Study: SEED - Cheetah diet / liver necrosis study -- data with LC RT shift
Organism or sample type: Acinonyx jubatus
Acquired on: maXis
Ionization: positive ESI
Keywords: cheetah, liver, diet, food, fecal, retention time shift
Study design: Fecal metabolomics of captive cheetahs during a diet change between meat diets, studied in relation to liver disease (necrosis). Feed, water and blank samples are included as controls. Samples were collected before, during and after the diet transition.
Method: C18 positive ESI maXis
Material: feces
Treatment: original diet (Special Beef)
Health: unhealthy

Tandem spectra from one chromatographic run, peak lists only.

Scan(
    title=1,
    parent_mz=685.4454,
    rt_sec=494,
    mzs=np.array([103.038, 121.013, 147.065, 205.108, 353.287, 391.309, 685.443]),
    intensities=np.array([6, 2, 2, 2, 3, 2, 100])
)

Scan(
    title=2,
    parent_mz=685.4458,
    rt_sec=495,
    mzs=np.array([103.040, 117.092, 147.065, 205.105, 237.112, 643.583, 656.438, 656.955, 685.443]),
    intensities=np.array([12, 3, 5, 4, 3, 3, 7, 3, 100])
)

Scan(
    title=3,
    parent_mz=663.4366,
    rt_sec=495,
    mzs=np.array([103.039, 147.067, 634.933, 660.573, 660.765, 663.431]),
    intensities=np.array([12, 4, 6, 5, 4, 100])
)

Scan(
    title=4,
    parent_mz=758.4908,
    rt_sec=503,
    mzs=np.array([103.038, 158.073, 209.079, 235.113, 758.491]),
    intensities=np.array([11, 6, 3, 3, 100])
)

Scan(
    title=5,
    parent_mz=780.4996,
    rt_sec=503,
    mzs=np.array([103.038, 180.087, 197.080, 210.044, 778.959, 780.504]),
    intensities=np.array([9, 7, 6, 9, 26, 100])
)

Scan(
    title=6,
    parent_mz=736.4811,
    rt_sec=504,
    mzs=np.array([103.039, 175.131, 277.140, 736.476]),
    intensities=np.array([10, 4, 4, 100])
)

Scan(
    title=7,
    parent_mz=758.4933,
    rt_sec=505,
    mzs=np.array([103.041, 158.076, 758.492]),
    intensities=np.array([5, 7, 100])
)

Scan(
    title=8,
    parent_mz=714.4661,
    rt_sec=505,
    mzs=np.array([103.037, 147.063, 401.235, 519.256, 685.462, 714.465]),
    intensities=np.array([8, 6, 3, 3, 5, 100])
)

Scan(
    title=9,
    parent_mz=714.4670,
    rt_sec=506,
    mzs=np.array([103.039, 117.089, 126.023, 147.067, 205.118, 253.147, 519.257, 685.466, 714.466]),
    intensities=np.array([8, 4, 2, 3, 3, 3, 6, 4, 100])
)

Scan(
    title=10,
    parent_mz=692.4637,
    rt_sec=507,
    mzs=np.array([103.037, 184.881]),
    intensities=np.array([100, 42])
)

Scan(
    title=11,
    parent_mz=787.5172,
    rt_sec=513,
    mzs=np.array([103.039, 117.092, 175.131, 177.115, 342.783, 785.965, 787.513]),
    intensities=np.array([15, 5, 7, 7, 5, 18, 100])
)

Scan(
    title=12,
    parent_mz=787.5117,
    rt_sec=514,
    mzs=np.array([103.038, 107.963, 158.078, 235.114, 237.111, 758.499, 785.958, 787.512]),
    intensities=np.array([9, 3, 4, 5, 3, 4, 8, 100])
)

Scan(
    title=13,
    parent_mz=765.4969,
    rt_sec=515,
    mzs=np.array([80.948, 103.039, 191.092, 210.038, 763.958, 765.500]),
    intensities=np.array([6, 14, 9, 6, 5, 100])
)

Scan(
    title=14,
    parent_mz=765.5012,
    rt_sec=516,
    mzs=np.array([103.037, 210.041, 309.130, 765.496]),
    intensities=np.array([6, 7, 3, 100])
)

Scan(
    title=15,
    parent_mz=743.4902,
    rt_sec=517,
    mzs=np.array([103.039, 147.063, 205.110, 209.074, 743.487]),
    intensities=np.array([11, 5, 6, 4, 100])
)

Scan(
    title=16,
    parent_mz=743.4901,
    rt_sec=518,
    mzs=np.array([103.038, 137.056, 147.065, 173.136, 184.890, 743.486]),
    intensities=np.array([5, 4, 6, 4, 5, 100])
)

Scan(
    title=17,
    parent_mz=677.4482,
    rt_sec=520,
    mzs=np.array([184.887, 216.927, 641.439, 641.935, 642.441, 677.445]),
    intensities=np.array([6, 7, 25, 11, 13, 100])
)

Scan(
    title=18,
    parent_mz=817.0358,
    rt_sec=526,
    mzs=np.array([123.039, 378.120, 546.669, 817.033]),
    intensities=np.array([9, 9, 6, 100])
)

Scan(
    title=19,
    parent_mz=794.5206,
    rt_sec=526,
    mzs=np.array([103.041, 123.040, 191.093, 209.079, 392.131, 792.965, 794.523]),
    intensities=np.array([7, 5, 6, 5, 4, 4, 100])
)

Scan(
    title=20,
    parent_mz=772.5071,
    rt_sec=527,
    mzs=np.array([159.119, 210.044, 382.762, 772.506]),
    intensities=np.array([5, 7, 7, 100])
)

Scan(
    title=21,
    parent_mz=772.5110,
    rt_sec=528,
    mzs=np.array([103.039, 147.066, 210.039, 772.505]),
    intensities=np.array([7, 6, 4, 100])
)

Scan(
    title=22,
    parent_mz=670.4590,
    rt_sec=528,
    mzs=np.array([223.097, 360.957, 391.300, 670.458]),
    intensities=np.array([6, 5, 6, 100])
)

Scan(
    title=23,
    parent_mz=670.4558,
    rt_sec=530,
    mzs=np.array([123.044, 277.139, 670.457]),
    intensities=np.array([6, 4, 100])
)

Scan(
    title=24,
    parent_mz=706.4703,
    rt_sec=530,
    mzs=np.array([184.889, 284.812, 501.312, 670.451, 670.959, 671.470, 706.468]),
    intensities=np.array([7, 5, 6, 17, 15, 6, 100])
)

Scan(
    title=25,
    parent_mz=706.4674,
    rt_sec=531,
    mzs=np.array([209.078, 670.453, 670.956, 671.454, 671.970, 706.464]),
    intensities=np.array([10, 18, 29, 10, 5, 100])
)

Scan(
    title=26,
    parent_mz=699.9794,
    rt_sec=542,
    mzs=np.array([140.065, 185.894, 226.950, 445.368, 698.431, 699.978]),
    intensities=np.array([5, 6, 7, 6, 6, 100])
)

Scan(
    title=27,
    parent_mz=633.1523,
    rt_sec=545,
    mzs=np.array([123.043, 184.886, 197.078, 223.060, 242.850, 281.049, 285.012, 301.056, 355.062, 357.066, 358.067, 631.496, 633.147]),
    intensities=np.array([5, 9, 6, 6, 5, 10, 5, 8, 8, 11, 5, 9, 100])
)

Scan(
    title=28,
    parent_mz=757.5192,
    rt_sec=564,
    mzs=np.array([197.079, 755.938, 757.522]),
    intensities=np.array([5, 6, 100])
)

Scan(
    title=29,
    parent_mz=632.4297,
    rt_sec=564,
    mzs=np.array([158.964, 184.887, 629.420, 630.478, 632.432]),
    intensities=np.array([7, 6, 8, 5, 100])
)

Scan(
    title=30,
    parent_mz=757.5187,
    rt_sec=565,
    mzs=np.array([80.947, 175.133, 284.815, 311.143, 755.936, 757.521]),
    intensities=np.array([5, 5, 6, 6, 5, 100])
)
